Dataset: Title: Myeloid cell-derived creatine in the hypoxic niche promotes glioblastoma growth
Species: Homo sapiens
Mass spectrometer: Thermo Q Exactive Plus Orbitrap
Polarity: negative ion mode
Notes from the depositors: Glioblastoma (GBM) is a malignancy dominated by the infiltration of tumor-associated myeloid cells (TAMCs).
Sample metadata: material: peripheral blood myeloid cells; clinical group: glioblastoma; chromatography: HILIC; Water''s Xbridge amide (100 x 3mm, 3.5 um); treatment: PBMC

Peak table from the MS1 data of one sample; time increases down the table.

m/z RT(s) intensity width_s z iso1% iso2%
156.0278 604 7.8e5 11 - - -
360.9900 604 3.5e5 7 - - -
116.9725 606 2.6e6 64 - - -
116.0717 606 1.4e6 68 - - -
141.0759 606 4.3e5 9 - - -
141.0108 608 3.1e6 9 - - -
141.0025 610 3.9e5 21 - - -
141.0310 612 4.8e5 33 - - -
141.0345 615 4.6e5 14 - - -
128.0046 615 4.3e5 40 - - -
141.1937 617 2.4e6 10 - - -
227.0650 617 1.4e6 9 - - -
140.8422 617 1.1e6 12 - - -
364.9794 617 3.4e5 12 - - -
731.0147 617 3.1e5 14 - - -
141.0614 618 2.1e6 23 - - -
145.0618 618 1.1e6 9 - - -
391.0717 618 4.6e5 7 - - -
144.0246 618 3.6e5 18 - - -
141.0359 620 9.8e5 45 - - -
809.5296 620 3.6e5 9 2 85 -
141.0066 622 6.2e5 21 - - -
141.0215 624 4.5e6 49 - - -
140.9715 624 2.0e6 11 - - -
255.2331 624 3.8e5 30 - - -
127.0013 625 8.5e6 53 - - -
362.9822 625 8.0e5 47 - - -
756.5484 625 4.3e5 16 - - -
186.0384 627 9.0e5 10 - - -
141.0761 627 8.4e5 49 - - -
171.0276 627 7.4e5 49 - - -
179.0383 629 3.2e6 58 - - -
141.0078 629 1.4e6 31 - - -
140.8395 629 1.3e6 19 - - -
141.0276 629 1.1e6 35 - - -
127.9965 629 8.6e5 40 - - -
141.0035 629 6.0e5 49 - - -
223.3711 629 4.8e5 44 - - -
170.0436 629 4.5e5 49 - - -
264.0160 629 4.4e5 26 - - -
141.0112 631 5.2e6 35 - - -
130.0873 631 2.3e6 100 - - -
140.9726 631 2.2e6 7 - - -
141.0628 631 2.0e6 10 - - -
141.0244 631 2.0e6 51 - - -
223.0085 631 1.1e6 35 - - -
604.0156 631 9.6e5 42 - - -
709.9824 631 5.5e5 10 - - -
780.5079 631 4.2e5 10 - - -
282.9755 631 3.5e5 53 - - -
389.0313 632 2.2e6 40 - - -
209.0045 632 2.1e6 49 - - -
223.0290 632 1.2e6 45 - - -
118.9695 632 1.1e6 58 - - -
533.9921 632 9.7e5 9 - - -
674.0417 632 6.3e5 31 - - -
717.0474 632 5.7e5 24 - - -
471.0087 632 3.0e5 10 - - -
181.0096 634 2.5e6 47 - - -
727.0229 634 1.7e6 28 2 53 -
615.9981 634 1.7e6 38 - - -
280.9788 634 9.7e5 49 - - -
844.9706 634 3.1e5 10 - - -
223.0020 634 3.1e5 21 - - -
509.0219 636 2.0e6 43 - - -
768.5285 636 8.1e5 28 2 75 -
740.0064 636 7.1e5 35 - - -
838.0507 636 6.5e5 23 - - -
657.5009 636 6.2e5 36 2 114 -
832.9878 636 5.9e5 23 - - -
537.0162 636 5.7e5 42 - - -
141.0170 637 7.2e8 53 1 0 1
223.0201 637 1.8e8 47 - - -
263.0125 637 5.3e6 49 - - -
345.0160 637 5.0e6 49 1 10 -
574.9950 637 3.8e6 40 - - -
427.0193 637 3.0e6 45 - - -
291.0075 637 2.1e6 49 - - -
698.0025 637 1.6e6 38 - - -
198.9756 637 6.6e5 26 - - -
82.0034 637 5.6e5 49 - - -
797.5486 637 5.0e5 19 - - -
283.2644 637 4.3e5 62 - - -
70.3392 637 3.8e5 35 - - -
797.0469 639 4.0e6 38 - - -
716.0460 639 2.0e6 40 - - -
492.9906 639 1.9e6 42 - - -
141.0260 639 1.1e6 51 - - -
140.9971 639 1.0e6 26 - - -
591.0258 639 5.6e5 35 - - -
174.0376 639 5.5e5 29 - - -
197.0488 639 5.1e5 46 - - -
76.2577 639 4.0e5 40 - - -
200.9728 639 3.9e5 51 - - -
862.5135 639 3.5e5 23 - - -
799.0516 639 3.2e5 17 - - -
373.0110 641 1.4e6 43 - - -
328.0589 641 7.2e5 12 - - -
410.0624 641 5.3e5 12 - - -
223.1095 641 4.9e5 43 - - -
